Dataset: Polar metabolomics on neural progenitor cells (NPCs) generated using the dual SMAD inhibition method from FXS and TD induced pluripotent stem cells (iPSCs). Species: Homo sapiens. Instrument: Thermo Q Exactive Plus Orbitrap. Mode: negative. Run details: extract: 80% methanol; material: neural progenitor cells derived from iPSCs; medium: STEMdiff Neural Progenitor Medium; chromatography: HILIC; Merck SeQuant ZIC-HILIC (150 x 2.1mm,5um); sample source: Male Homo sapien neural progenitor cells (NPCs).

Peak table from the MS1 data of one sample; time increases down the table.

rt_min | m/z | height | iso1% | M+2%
7.61 | 301.932 | 1.5e5 | - | -
7.61 | 321.049 | 7.7e5 | 11 | -
7.61 | 250.093 | 4.8e5 | - | -
7.61 | 347.103 | 1.6e5 | - | -
7.63 | 245.125 | 6.6e5 | - | -
7.63 | 112.984 | 5.6e5 | - | -
7.63 | 328.062 | 2.5e5 | - | -
7.63 | 334.912 | 2.1e5 | - | -
7.63 | 233.934 | 1.6e5 | - | -
7.63 | 242.116 | 1.2e5 | - | -
7.64 | 364.889 | 4.0e5 | 19 | 44
7.64 | 358.007 | 2.7e5 | - | -
7.66 | 306.077 | 1.1e6 | 12 | 5
7.66 | 234.002 | 7.1e5 | - | -
7.66 | 233.924 | 3.8e5 | - | -
7.66 | 154.946 | 3.6e5 | - | -
7.66 | 344.110 | 3.4e5 | - | -
7.66 | 235.999 | 3.2e5 | - | -
7.66 | 241.029 | 2.9e5 | - | -
7.66 | 245.115 | 1.9e5 | - | -
7.66 | 390.886 | 1.6e5 | - | -
7.66 | 272.795 | 1.4e5 | - | -
7.66 | 379.082 | 1.3e5 | - | -
7.66 | 343.051 | 1.3e5 | - | -
7.66 | 284.775 | 1.2e5 | - | -
7.66 | 327.037 | 1.2e5 | - | -
7.66 | 318.010 | 1.1e6 | - | -
7.66 | 282.033 | 9.8e5 | - | -
7.66 | 360.011 | 4.9e5 | - | -
7.66 | 364.106 | 3.1e5 | 14 | -
7.66 | 438.984 | 2.9e5 | - | -
7.66 | 464.981 | 2.6e5 | - | -
7.66 | 234.921 | 2.3e5 | - | -
7.66 | 239.077 | 2.1e5 | - | -
7.66 | 377.086 | 1.9e5 | - | -
7.66 | 358.126 | 1.6e5 | - | -
7.66 | 396.984 | 1.5e5 | - | -
7.66 | 463.984 | 1.4e5 | - | -
7.66 | 387.003 | 1.3e5 | - | -
7.68 | 237.124 | 9.6e5 | 14 | -
